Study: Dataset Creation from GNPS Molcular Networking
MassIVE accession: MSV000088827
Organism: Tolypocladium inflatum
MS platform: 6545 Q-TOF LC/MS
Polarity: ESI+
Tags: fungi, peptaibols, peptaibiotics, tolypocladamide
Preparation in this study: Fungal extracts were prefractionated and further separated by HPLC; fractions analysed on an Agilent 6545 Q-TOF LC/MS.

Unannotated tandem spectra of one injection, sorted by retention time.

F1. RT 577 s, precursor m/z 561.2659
561.268;100, 482.323;5, 481.316;4, 473.218;20, 459.268;6, 450.241;9, 442.321;8, 441.319;16, 394.172;7, 265.098;20, 149.095;10, 133.085;24, 89.061;17, 87.044;40, 71.049;14

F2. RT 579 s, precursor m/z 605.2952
605.292;100, 527.330;4, 525.286;7, 504.201;13, 486.346;40, 259.180;17, 89.061;8, 87.046;9, 71.049;16

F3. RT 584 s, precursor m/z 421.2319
333.152;20, 319.172;24, 245.041;30, 241.984;42, 123.011;37, 70.065;100

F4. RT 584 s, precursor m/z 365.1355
365.136;100, 350.153;10, 331.189;13, 321.251;17, 307.273;8, 307.118;9, 301.249;12, 267.144;12, 243.101;19, 203.056;27, 195.113;9, 135.078;8, 119.089;8, 57.070;7

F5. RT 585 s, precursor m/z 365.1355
174.901;49, 91.054;100, 79.055;29

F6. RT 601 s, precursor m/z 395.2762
355.156;44, 309.143;21, 253.854;17, 209.150;23, 134.114;31, 129.068;100, 123.114;50, 119.084;89, 88.038;33, 80.056;81, 72.080;10, 57.068;36

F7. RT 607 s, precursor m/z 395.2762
340.090;22, 281.151;21, 119.086;49, 107.048;60, 102.090;100, 87.042;35, 54.987;32

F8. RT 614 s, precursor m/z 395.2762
357.171;42, 269.136;39, 153.094;73, 125.095;64, 119.118;5, 119.085;100, 84.047;26, 58.075;59

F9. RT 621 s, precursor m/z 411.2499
411.249;24, 377.155;52, 373.135;62, 370.242;94, 369.099;9, 261.871;43, 183.052;21, 159.141;50, 131.075;36, 119.089;100, 87.045;71, 59.051;28

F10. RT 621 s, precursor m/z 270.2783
270.282;100, 255.173;20, 254.250;8, 215.142;7, 191.151;5, 121.104;5, 102.091;16, 84.083;20, 58.068;47

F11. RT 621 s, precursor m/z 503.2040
503.206;100, 429.188;1, 407.334;2, 387.290;3, 385.909;1, 369.052;2, 354.415;1, 318.204;1, 241.118;3, 239.146;2, 177.116;1, 147.066;2, 113.132;2, 89.061;6, 85.102;2

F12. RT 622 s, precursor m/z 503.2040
503.205;100, 465.146;4, 463.147;3, 416.005;2, 408.335;1, 377.158;1, 371.224;3, 339.215;2, 292.924;1, 221.140;3, 207.122;4, 177.109;1, 174.129;2, 141.113;2, 133.085;6, 91.074;7, 91.065;7, 89.061;5
